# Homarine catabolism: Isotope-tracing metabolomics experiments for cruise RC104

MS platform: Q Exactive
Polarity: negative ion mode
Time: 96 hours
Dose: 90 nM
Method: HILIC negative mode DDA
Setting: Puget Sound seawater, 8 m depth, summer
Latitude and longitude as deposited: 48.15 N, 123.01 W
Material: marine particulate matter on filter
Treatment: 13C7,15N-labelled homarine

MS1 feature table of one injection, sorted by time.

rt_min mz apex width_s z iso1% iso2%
3.70 211.278 4.7e4 13 - - -
3.70 201.067 3.3e4 36 - - -
3.72 61.115 9.5e4 13 - - -
3.72 168.998 3.1e4 22 - - -
3.74 212.236 3.5e4 14 - - -
3.74 265.157 1.6e4 67 - - -
3.76 219.080 3.3e4 34 - - -
3.76 212.017 3.2e4 29 - - -
3.76 201.022 1.8e4 21 - - -
3.76 94.973 1.4e4 51 - - -
3.78 118.926 2.7e4 23 - - -
3.80 134.046 9.9e4 29 1 11 -
3.80 141.000 7.4e4 26 - - -
3.80 131.070 2.1e4 42 - - -
3.80 334.896 1.5e4 100 - - -
3.82 212.874 5.5e4 16 - - -
3.82 114.933 3.5e4 56 - - -
3.82 157.011 1.7e4 18 - - -
3.82 61.027 1.6e4 28 - - -
3.84 61.017 1.0e5 4 - - -
3.84 187.108 8.5e4 44 - - -
3.84 211.279 5.9e4 16 - - -
3.84 173.045 2.5e4 33 - - -
3.87 123.055 5.2e4 13 - - -
3.87 73.028 4.9e4 65 - - -
3.87 136.050 4.5e4 17 - - -
3.87 163.061 2.6e4 14 - - -
3.87 160.971 2.5e4 24 - - -
3.87 93.008 2.1e4 11 - - -
3.87 160.953 1.8e4 62 - - -
3.87 135.066 1.7e4 9 - - -
3.87 243.018 1.7e4 44 - - -
3.89 138.055 2.9e4 23 - - -
3.89 161.044 2.4e4 25 - - -
3.89 112.970 2.3e4 19 - - -
3.89 125.060 1.8e4 46 - - -
3.89 292.130 1.3e4 34 - - -
3.91 115.006 1.5e4 141 - - -
3.93 132.055 1.1e5 9 - - -
3.93 157.086 1.0e5 21 - - -
3.93 80.010 8.7e4 259 - - -
3.93 120.055 7.2e4 8 - - -
3.93 105.044 7.0e4 9 - - -
3.93 145.051 7.0e4 17 - - -
3.93 134.035 4.4e4 34 - - -
3.93 130.040 4.4e4 5 - - -
3.93 121.051 4.3e4 19 - - -
3.93 124.050 4.0e4 9 - - -
3.93 133.051 3.9e4 29 - - -
3.93 148.050 3.6e4 14 - - -
3.93 251.103 3.4e4 36 - - -
3.93 157.051 2.9e4 9 - - -
3.93 162.066 2.1e4 13 - - -
3.93 108.055 2.1e4 14 - - -
3.93 146.071 1.9e4 9 - - -
3.93 61.003 1.8e4 30 - - -
3.95 98.965 2.0e4 6 - - -
3.95 61.002 1.7e4 60 - - -
3.95 95.951 1.6e4 19 - - -
3.95 61.992 1.3e4 17 - - -
3.97 169.928 3.2e4 43 - - -
3.99 61.115 1.1e5 14 - - -
3.99 153.055 5.7e4 34 - - -
3.99 109.065 4.5e4 29 - - -
3.99 61.036 4.1e4 35 - - -
3.99 159.029 3.1e4 29 - - -
3.99 61.017 3.0e4 10 - - -
3.99 256.919 1.6e4 51 - - -
4.02 217.119 9.4e4 45 - - -
4.02 190.894 4.3e4 24 - - -
4.02 96.910 1.6e4 37 - - -
4.04 188.897 7.1e4 29 - - -
4.04 212.026 1.8e4 56 - - -
4.04 236.124 1.7e4 110 - - -
4.06 212.055 9.5e4 61 - - -
4.06 61.998 2.8e4 23 - - -
4.06 221.092 2.1e4 38 - - -
4.06 189.067 1.8e4 15 - - -
4.10 141.000 7.3e4 20 - - -
4.10 212.122 1.9e4 38 - - -
4.10 61.026 1.6e4 14 - - -
4.12 65.013 3.3e4 11 - - -
4.12 288.156 2.3e4 34 - - -
4.12 103.002 2.0e4 21 - - -
4.13 212.236 3.1e4 34 - - -
4.13 212.123 1.5e4 33 - - -
4.15 144.074 4.1e4 36 - - -
4.15 96.008 1.6e4 60 - - -
4.18 61.036 3.9e4 65 - - -
4.18 281.248 1.7e4 49 - - -
4.18 103.998 1.6e4 5 - - -
4.20 138.066 2.4e4 17 - - -
4.20 185.012 2.2e4 23 - - -
4.22 120.055 4.4e4 11 - - -
4.22 163.061 2.0e4 13 - - -
4.22 94.028 1.5e4 8 - - -
4.24 103.039 4.1e4 29 - - -
4.27 258.145 4.3e4 81 - - -
4.29 154.086 5.5e4 13 - - -
4.30 167.931 8.2e4 78 - - -
4.30 212.238 1.8e4 19 - - -
4.30 169.049 1.4e4 26 - - -
4.32 192.052 2.1e4 14 - - -
4.32 101.034 1.6e4 48 - - -
4.32 182.930 1.4e4 18 - - -
4.34 187.024 5.3e4 32 - - -
4.34 139.006 2.3e4 21 - - -
4.34 173.081 2.2e4 19 - - -
4.39 152.038 5.7e4 26 - - -
4.39 111.007 1.4e4 30 - - -
4.44 201.076 3.8e4 33 - - -
4.44 88.011 2.7e4 26 - - -
4.46 457.138 3.6e4 32 - - -
4.46 72.992 2.4e4 27 - - -
4.48 96.976 9.3e4 233 - - -
4.48 187.060 5.4e4 42 - - -
4.50 82.040 8.0e4 31 - - -
4.50 61.036 3.7e4 8 - - -
4.50 143.914 1.5e4 36 - - -
4.52 100.003 1.7e4 18 - - -
4.52 95.984 1.4e4 9 - - -
4.55 61.115 9.0e4 28 - - -
4.55 99.007 4.1e4 32 - - -
4.57 145.051 2.4e4 16 - - -
4.63 334.896 1.4e4 25 - - -
4.65 211.279 4.5e4 14 - - -
4.65 204.912 2.6e4 141 - - -
4.65 212.123 1.7e4 34 - - -
4.65 244.905 1.5e4 40 - - -
4.67 212.132 3.3e4 23 - - -
4.69 141.000 7.0e4 31 - - -
4.69 61.002 1.9e4 14 - - -
4.69 93.008 1.7e4 26 - - -
4.69 96.910 1.5e4 34 - - -
4.72 161.044 2.8e4 10 - - -
4.72 208.091 1.5e4 24 - - -
4.74 172.957 3.6e4 107 - - -
4.74 61.036 2.7e4 16 - - -
4.78 61.017 9.6e4 6 - - -
4.78 82.028 5.4e4 13 - - -
4.78 137.034 4.1e4 15 - - -
4.78 65.997 2.2e4 22 - - -
4.78 101.023 1.6e4 46 - - -
4.80 145.051 3.8e4 13 - - -
4.80 159.067 1.7e4 10 - - -
4.82 212.017 3.6e4 27 - - -
4.82 173.044 2.1e4 25 - - -
4.82 131.035 2.0e4 17 - - -
4.82 114.935 1.8e4 12 - - -
4.85 188.904 5.2e4 14 - - -
4.85 168.049 2.7e4 52 - - -
4.85 212.123 1.8e4 45 - - -
4.87 61.036 4.5e4 32 - - -
4.89 61.115 9.6e4 7 - - -
4.89 212.874 4.5e4 9 - - -
4.89 150.066 3.4e4 12 - - -
4.89 362.714 1.9e4 37 - - -
4.89 329.085 1.8e4 19 - - -
4.91 316.739 5.7e4 56 - - -
4.91 121.003 2.3e4 119 - - -
4.93 141.000 7.5e4 19 - - -
4.93 212.131 3.6e4 12 - - -
4.93 118.003 3.2e4 168 - - -
4.93 443.643 2.5e4 19 - - -
4.93 215.993 2.3e4 76 - - -
4.93 235.953 1.5e4 22 - - -
4.96 92.024 5.5e4 20 - - -
4.96 134.035 3.6e4 13 - - -
4.96 318.737 2.8e4 51 - - -
4.96 207.944 2.1e4 13 - - -
4.98 217.835 2.7e4 68 - - -
4.98 266.089 2.2e4 32 - - -
4.99 161.913 6.1e4 27 - - -
4.99 251.822 2.3e4 18 - - -
4.99 328.045 1.6e4 16 - - -
5.02 231.943 5.3e4 33 - - -
5.02 248.893 2.3e4 11 - - -
5.02 61.026 2.1e4 22 - - -
5.02 61.002 1.8e4 18 - - -
5.02 156.995 1.5e4 50 - - -
5.02 186.905 1.5e4 8 - - -
5.04 61.115 1.1e5 8 - - -
5.04 243.899 4.7e4 14 - - -
5.04 130.040 4.4e4 6 - - -
5.04 198.039 2.7e4 32 - - -
5.06 211.882 4.1e4 23 - - -
5.06 316.921 3.5e4 19 - - -
5.06 241.898 1.5e4 8 - - -
5.08 188.059 3.7e4 18 - - -
5.08 212.018 3.6e4 17 - - -
5.08 245.894 2.4e4 10 - - -
5.08 124.983 2.3e4 40 - - -
5.08 199.097 1.9e4 27 - - -
5.10 61.961 5.4e4 11 - - -
5.10 62.013 4.5e4 19 - - -
5.10 180.071 3.4e4 46 - - -
5.10 212.236 3.0e4 11 - - -
5.10 360.714 2.6e4 44 - - -
5.10 228.069 2.0e4 59 - - -
5.10 98.954 1.8e4 37 - - -
